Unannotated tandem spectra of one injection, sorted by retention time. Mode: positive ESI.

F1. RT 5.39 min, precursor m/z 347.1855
mz	relative abundance
329.1761	100.0
157.1011	93.3
86.0970	87.4
203.1064	81.0
311.1643	79.0
120.0810	66.7
283.1696	55.3
145.1012	53.7
191.0700	51.9
149.0598	51.8
173.1315	49.0
269.1540	48.9
119.0857	48.0
109.0652	47.0

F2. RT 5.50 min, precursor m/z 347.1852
mz	relative abundance
157.1010	100.0
203.1066	82.5
329.1754	80.0
311.1643	78.1
283.1691	71.5
86.0970	66.2
135.0804	55.0
269.1534	53.7
137.0597	50.8
101.0601	50.7
107.0859	50.2
149.0598	48.6
145.1011	47.9
93.0704	47.1

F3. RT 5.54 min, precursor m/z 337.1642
mz	relative abundance
337.1635	100.0
319.1546	50.5
86.0970	45.0
137.0598	31.5
181.1224	29.7
109.0651	27.9
301.1438	27.5
277.1445	23.2
273.1490	23.0
147.0805	22.1
145.1012	22.0
175.1116	21.9
81.0704	20.8
163.1118	20.7

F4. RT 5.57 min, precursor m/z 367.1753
mz	relative abundance
367.1724	100.0
86.0970	52.2
256.1208	49.8
288.1468	37.1
95.0860	36.5
349.1646	35.1
331.1537	34.9
81.0705	34.4
93.0704	34.0
95.0497	33.0
119.0859	32.9
109.0652	31.9
105.0702	30.3
163.1116	29.8

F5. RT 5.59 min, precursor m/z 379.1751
mz	relative abundance
379.1741	100.0
86.0970	62.7
135.0805	60.6
165.0546	51.0
329.1751	46.4
343.1541	40.8
361.1655	34.0
207.0650	32.0
181.1224	31.9
297.1491	30.0
163.1116	28.4
120.0811	27.0
177.0910	26.8
325.1438	26.5

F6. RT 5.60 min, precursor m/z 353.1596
mz	relative abundance
353.1581	100.0
86.0970	54.2
120.0810	51.7
109.0651	46.5
317.1385	45.8
335.1490	45.4
105.0702	37.8
95.0496	36.1
107.0859	35.5
81.0704	35.2
93.0703	34.7
242.1048	32.8
289.1441	32.6
119.0858	32.4

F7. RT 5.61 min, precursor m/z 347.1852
mz	relative abundance
347.1893	100.0
329.1753	63.1
86.0970	40.6
157.1010	38.8
311.1643	37.0
203.1065	35.5
119.0857	33.6
81.0705	31.6
93.0704	31.6
283.1695	29.2
109.0652	28.6
145.1010	27.6
107.0858	27.0
135.0805	27.0

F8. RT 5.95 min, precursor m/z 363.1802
mz	relative abundance
363.1826	100.0
345.1667	74.0
137.0598	70.4
109.0651	65.7
303.1589	59.6
91.0547	55.0
105.0703	45.9
81.0705	45.7
119.0857	44.2
93.0704	42.9
203.1429	40.6
107.0859	40.4
123.0806	38.5
161.1324	37.1

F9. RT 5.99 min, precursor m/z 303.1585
mz	relative abundance
285.1221	100.0
243.1389	70.7
119.0857	60.7
105.0702	59.6
285.1508	55.8
95.0860	53.3
145.1011	53.3
81.0705	53.1
135.0805	52.0
93.0703	51.9
95.0496	51.5
151.0754	48.6
107.0858	48.6
159.1169	48.2

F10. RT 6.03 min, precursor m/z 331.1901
mz	relative abundance
331.1939	100.0
149.0961	85.8
121.1014	78.2
313.1800	69.3
93.0703	66.1
105.0703	60.9
119.0857	60.7
81.0705	57.8
185.1325	55.8
107.0859	55.5
145.1012	54.9
159.1169	54.2
133.1012	50.8
157.1011	50.7

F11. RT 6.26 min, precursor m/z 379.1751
mz	relative abundance
379.1733	100.0
361.1653	42.7
343.1549	39.2
109.0651	34.9
86.0970	29.9
93.0704	29.3
105.0702	27.4
315.1599	27.2
95.0496	27.1
91.0548	26.8
119.0858	26.1
81.0705	25.9
121.0651	25.5
131.0856	24.6

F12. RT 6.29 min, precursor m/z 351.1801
mz	relative abundance
351.1785	100.0
109.0652	51.2
245.0934	43.2
107.0859	39.6
119.0858	38.7
333.1694	38.5
109.1016	38.0
95.0496	37.3
333.2068	36.4
165.1275	36.0
93.0704	33.5
105.0702	31.4
315.1592	30.3
95.0861	28.9

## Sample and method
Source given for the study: environmental samples
MS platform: Q Exactive
Preparation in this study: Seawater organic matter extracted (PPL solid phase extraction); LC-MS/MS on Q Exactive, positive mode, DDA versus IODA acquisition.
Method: IODA acquisition, positive mode
Material: seawater dissolved organic matter
Title: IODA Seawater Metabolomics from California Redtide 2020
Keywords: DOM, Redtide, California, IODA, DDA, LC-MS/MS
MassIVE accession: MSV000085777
